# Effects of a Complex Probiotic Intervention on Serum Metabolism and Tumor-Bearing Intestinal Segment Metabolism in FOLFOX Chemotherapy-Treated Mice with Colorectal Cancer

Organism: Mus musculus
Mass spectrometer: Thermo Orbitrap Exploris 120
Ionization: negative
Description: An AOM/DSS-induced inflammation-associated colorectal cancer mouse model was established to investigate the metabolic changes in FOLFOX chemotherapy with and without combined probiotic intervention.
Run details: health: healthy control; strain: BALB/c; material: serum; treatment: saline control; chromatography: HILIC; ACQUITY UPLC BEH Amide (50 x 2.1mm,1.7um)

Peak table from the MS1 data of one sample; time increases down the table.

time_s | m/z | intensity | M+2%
69 | 231.008 | 6.3e4 | -
69 | 284.087 | 1.6e6 | -
69 | 110.898 | 1.6e6 | -
69 | 320.064 | 1.3e6 | 31
69 | 427.260 | 8.5e5 | 40
69 | 307.082 | 5.0e5 | -
69 | 818.539 | 4.2e5 | -
69 | 227.043 | 3.9e5 | -
69 | 212.032 | 2.6e5 | -
69 | 112.895 | 2.6e5 | -
69 | 144.869 | 2.2e5 | -
69 | 146.866 | 2.1e5 | -
69 | 514.282 | 1.7e5 | -
69 | 164.839 | 1.6e5 | -
69 | 508.339 | 1.3e5 | -
69 | 233.024 | 1.2e5 | -
69 | 371.103 | 1.1e5 | -
69 | 193.038 | 1.1e5 | -
69 | 167.834 | 1.1e5 | -
69 | 437.157 | 1.1e5 | -
69 | 851.654 | 1.0e5 | -
69 | 182.929 | 9.5e4 | -
69 | 834.574 | 8.6e4 | -
69 | 148.863 | 7.8e4 | -
69 | 347.198 | 7.6e4 | -
70 | 257.077 | 4.2e5 | -
70 | 253.018 | 3.2e5 | -
70 | 335.077 | 2.3e5 | -
70 | 162.842 | 1.7e5 | -
70 | 97.965 | 1.6e5 | -
70 | 229.040 | 1.2e5 | -
72 | 847.347 | 8.2e4 | -
72 | 846.680 | 8.1e4 | -
73 | 245.077 | 4.0e5 | -
73 | 229.011 | 2.0e5 | -
73 | 765.335 | 1.4e5 | -
73 | 198.953 | 1.0e5 | -
73 | 518.654 | 8.3e4 | -
73 | 844.308 | 8.0e4 | -
73 | 836.673 | 5.8e5 | -
73 | 694.665 | 4.4e5 | -
73 | 308.072 | 4.2e5 | -
73 | 498.324 | 2.8e5 | -
73 | 977.347 | 2.1e5 | -
73 | 876.001 | 1.9e5 | -
73 | 782.338 | 1.8e5 | -
73 | 730.666 | 1.6e5 | -
73 | 639.665 | 1.3e5 | -
73 | 982.338 | 1.1e5 | -
73 | 208.934 | 1.0e5 | -
73 | 729.334 | 9.9e4 | -
73 | 142.998 | 9.6e4 | -
73 | 407.987 | 9.5e4 | -
74 | 835.340 | 3.9e5 | -
74 | 872.007 | 3.3e5 | -
74 | 1053.009 | 3.3e5 | -
74 | 499.655 | 2.6e5 | -
74 | 500.320 | 2.2e5 | -
74 | 766.001 | 2.0e5 | -
74 | 330.480 | 1.8e5 | -
74 | 925.010 | 1.6e5 | -
74 | 640.330 | 1.6e5 | -
74 | 841.332 | 1.6e5 | -
74 | 464.985 | 1.6e5 | -
74 | 553.323 | 1.5e5 | -
74 | 427.652 | 1.4e5 | -
74 | 675.665 | 1.3e5 | -
74 | 767.998 | 1.3e5 | -
74 | 942.677 | 1.2e5 | -
74 | 1054.339 | 1.2e5 | -
74 | 331.478 | 1.1e5 | -
74 | 1019.006 | 1.1e5 | -
74 | 840.326 | 1.1e5 | -
74 | 979.011 | 1.1e5 | -
74 | 963.008 | 1.0e5 | -
74 | 426.986 | 1.0e5 | -
74 | 490.488 | 9.7e4 | -
74 | 818.339 | 9.0e4 | -
74 | 436.486 | 8.1e4 | -
75 | 148.028 | 3.7e5 | -
75 | 516.656 | 2.2e5 | -
75 | 641.662 | 2.1e5 | -
75 | 328.483 | 1.9e5 | -
75 | 838.334 | 1.8e5 | -
75 | 354.984 | 1.8e5 | -
75 | 943.343 | 1.8e5 | -
75 | 303.978 | 1.5e5 | -
75 | 150.025 | 1.4e5 | -
75 | 764.669 | 1.4e5 | -
75 | 785.499 | 1.3e5 | -
75 | 839.662 | 1.3e5 | -
75 | 642.993 | 1.2e5 | -
75 | 799.338 | 1.2e5 | -
75 | 106.922 | 1.1e5 | -
75 | 461.989 | 1.1e5 | -
75 | 428.318 | 1.1e5 | -
75 | 357.980 | 1.0e5 | -
75 | 589.324 | 1.0e5 | -
75 | 460.991 | 9.9e4 | -
75 | 1056.995 | 9.4e4 | -
